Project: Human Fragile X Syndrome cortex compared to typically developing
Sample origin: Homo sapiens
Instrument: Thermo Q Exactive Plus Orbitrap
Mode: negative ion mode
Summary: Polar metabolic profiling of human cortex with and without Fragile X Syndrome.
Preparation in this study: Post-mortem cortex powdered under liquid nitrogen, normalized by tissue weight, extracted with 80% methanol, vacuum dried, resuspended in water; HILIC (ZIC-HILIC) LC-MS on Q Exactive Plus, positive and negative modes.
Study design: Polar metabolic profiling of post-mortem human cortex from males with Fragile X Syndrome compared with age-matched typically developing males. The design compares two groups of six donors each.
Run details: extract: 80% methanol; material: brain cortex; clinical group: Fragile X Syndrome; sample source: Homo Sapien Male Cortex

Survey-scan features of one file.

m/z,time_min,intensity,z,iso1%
89.023,0.06,2.4e6,-,-
76.969,0.18,5.6e5,-,-
106.040,0.23,7.5e5,-,-
89.023,0.25,2.3e6,-,-
93.033,0.35,1.3e6,-,-
107.035,0.38,5.9e5,1,5
83.024,0.38,5.2e5,-,-
132.056,0.38,4.0e5,1,6
109.039,0.38,3.6e5,-,-
102.055,0.38,3.6e5,1,4
106.040,0.40,1.8e6,1,5
89.023,0.43,2.2e6,-,-
76.969,0.45,5.2e5,-,-
83.024,0.60,4.4e5,-,-
106.040,0.62,2.0e6,1,7
107.035,0.62,6.7e5,-,-
76.969,0.62,5.4e5,-,-
166.053,0.64,8.6e5,-,-
89.023,0.77,2.0e6,-,-
106.040,0.79,9.3e5,-,-
89.023,0.84,2.3e6,-,-
166.053,0.89,8.5e5,-,-
106.040,0.91,1.1e6,-,-
166.053,0.98,8.8e5,-,-
102.055,1.01,3.5e5,-,-
76.969,1.06,4.9e5,-,-
106.040,1.08,9.9e5,-,-
76.969,1.20,5.0e5,-,-
106.040,1.23,1.2e6,-,-
93.033,1.28,1.2e6,-,-
834.531,1.40,2.9e6,1,61
857.520,1.40,3.7e5,1,45
473.283,1.40,3.9e6,1,31
416.761,1.40,1.1e6,2,52
788.546,1.42,2.3e6,1,46
885.551,1.42,2.0e6,1,53
888.625,1.42,1.1e6,1,57
904.619,1.42,6.7e5,1,59
786.530,1.42,6.6e5,1,45
392.761,1.42,4.0e5,2,44
838.562,1.42,4.0e5,1,49
393.769,1.43,1.3e6,2,46
339.200,1.45,1.3e6,1,21
107.035,1.47,7.7e5,-,-
690.905,1.47,4.6e5,2,74
106.040,1.49,2.3e6,-,-
83.024,1.49,5.1e5,-,-
109.039,1.49,4.3e5,-,-
132.056,1.49,4.1e5,-,-
374.245,1.50,2.4e6,1,23
771.932,1.52,2.7e6,2,87
734.914,1.52,2.4e6,2,73
325.184,1.54,2.4e6,1,18
785.948,1.54,1.8e6,2,88
748.930,1.54,1.5e6,2,84
820.572,1.54,5.3e5,1,47
938.485,1.57,5.4e5,2,99
283.264,1.57,1.0e7,1,20
303.233,1.57,5.6e5,1,24
311.169,1.59,2.8e6,-,-
850.469,1.59,2.7e6,2,92
836.454,1.59,2.0e6,2,86
281.249,1.59,1.2e6,1,20
952.501,1.59,9.6e5,2,97
906.636,1.61,7.0e5,1,58
265.148,1.64,1.9e6,1,13
297.153,1.64,1.2e6,1,18
103.501,1.64,8.7e5,-,-
312.172,1.64,5.3e5,-,-
255.233,1.64,2.0e7,1,17
509.289,1.64,8.4e5,1,27
101.944,1.66,6.6e5,-,-
102.000,1.66,6.4e5,-,-
103.613,1.66,5.5e5,-,-
916.975,1.66,4.5e5,-,-
522.284,1.69,9.4e5,-,-
241.217,1.69,3.5e5,-,-
227.201,1.71,8.9e5,1,17
930.488,1.71,6.0e5,2,100
916.473,1.71,4.2e5,-,-
599.321,1.71,7.4e6,1,31
568.269,1.71,1.5e6,1,35
252.073,1.71,5.3e5,1,12
931.496,1.73,2.2e7,2,97
917.481,1.73,1.5e7,2,100
199.170,1.73,2.6e6,1,12
103.557,1.73,1.1e6,-,-
945.511,1.73,9.8e5,1,66
597.305,1.73,7.6e5,-,-
524.300,1.73,7.5e5,-,-
103.613,1.73,6.4e5,-,-
620.661,1.73,6.1e5,3,95
924.489,1.73,5.3e5,2,98
611.317,1.73,3.8e5,3,94
103.555,1.73,3.6e5,-,-
619.289,1.74,2.6e6,1,34
571.289,1.76,1.7e6,1,30
185.154,1.76,4.9e5,1,11
601.327,1.76,4.7e5,-,-
171.138,1.81,7.3e5,1,11
256.101,1.81,6.6e5,1,15
89.023,1.83,2.3e6,-,-
107.035,1.83,5.5e5,-,-
209.094,1.83,3.8e5,-,-
157.122,1.85,1.1e7,1,10
556.326,1.85,6.0e5,1,27
76.969,1.88,4.3e5,-,-
202.090,1.90,6.4e5,1,11
259.112,1.90,4.0e5,1,12
143.107,1.93,1.5e6,1,9
731.697,1.97,3.9e6,3,120
722.353,1.97,1.8e6,3,102
163.076,1.97,6.9e5,1,9
374.176,1.98,4.0e5,1,18
242.176,2.00,1.1e6,1,13
303.138,2.00,6.0e5,1,14
277.156,2.00,4.5e5,1,19
187.006,2.02,5.0e6,1,8
129.091,2.02,8.5e5,-,-
243.171,2.05,5.2e5,1,14
171.102,2.05,4.5e5,-,-
175.097,2.05,3.8e5,-,-
632.047,2.05,1.0e6,2,49
631.797,2.05,8.4e5,2,93
625.039,2.05,3.9e5,-,-
624.788,2.05,3.5e5,2,101
717.693,2.07,4.2e7,3,108
708.350,2.07,1.8e7,3,111
727.037,2.07,3.1e6,3,94
621.294,2.07,2.3e6,2,97
604.035,2.07,1.8e6,2,42
79.819,2.07,1.7e6,1,7
614.537,2.07,1.2e6,2,48
946.013,2.07,1.1e6,1,26
614.286,2.07,9.5e5,2,90
79.856,2.07,8.4e5,-,-
717.022,2.07,8.1e5,3,122
285.126,2.07,7.8e5,1,16
713.022,2.07,7.8e5,3,125
736.380,2.07,6.4e5,-,-
165.055,2.07,6.1e5,-,-
707.678,2.07,4.9e5,3,107
79.818,2.07,4.9e5,-,-
214.054,2.07,4.4e5,-,-
159.102,2.07,4.2e5,-,-
723.693,2.07,4.2e5,3,68
805.382,2.07,3.5e5,3,165
207.012,2.07,3.5e5,-,-
611.043,2.07,4.5e6,2,43
610.792,2.07,3.8e6,2,97
621.545,2.07,3.0e6,2,44
236.093,2.07,2.9e6,1,13
603.785,2.07,1.6e6,2,85
229.155,2.07,1.0e6,1,13
551.219,2.07,6.8e5,1,32
290.088,2.07,4.3e5,1,12
647.317,2.07,3.9e5,3,115
618.050,2.07,3.7e5,2,47
79.782,2.09,2.4e6,1,6
202.108,2.09,2.0e6,-,-
115.075,2.09,1.7e6,-,-
814.726,2.09,1.1e6,3,112
828.730,2.09,5.0e5,3,177
89.023,2.14,2.1e6,-,-
93.033,2.31,1.4e6,-,-
166.053,2.31,7.1e5,-,-
213.963,2.31,6.1e5,1,8
107.035,2.31,5.3e5,-,-
172.991,2.41,1.5e6,1,7
94.979,2.41,1.0e6,-,-
106.040,2.43,1.5e6,-,-
166.053,2.43,7.6e5,-,-
134.006,2.43,5.0e5,1,7
76.969,2.55,4.1e5,-,-
89.023,2.58,2.2e6,-,-
94.979,2.70,1.1e6,-,-
106.040,2.72,1.6e6,-,-
76.969,2.72,4.0e5,-,-
166.053,2.75,7.2e5,-,-
132.056,2.75,3.9e5,1,9
121.040,2.82,4.6e5,-,-
106.040,2.84,2.1e6,-,-
166.053,2.87,7.1e5,-,-
132.056,2.96,3.5e5,-,-
94.979,2.99,1.0e6,-,-
76.969,2.99,4.0e5,-,-
89.023,3.04,2.3e6,-,-
121.040,3.04,1.2e6,1,8
190.054,3.06,2.0e6,-,-
166.053,3.11,7.8e5,-,-
121.028,3.11,4.3e5,-,-
76.969,3.11,4.1e5,-,-
106.040,3.16,1.6e6,-,-
106.040,3.25,2.7e6,1,6
107.035,3.25,9.5e5,-,-
83.024,3.25,5.4e5,-,-
109.039,3.25,5.2e5,-,-
145.051,3.25,4.0e5,-,-
117.055,3.30,8.4e5,-,-
166.053,3.30,7.6e5,-,-
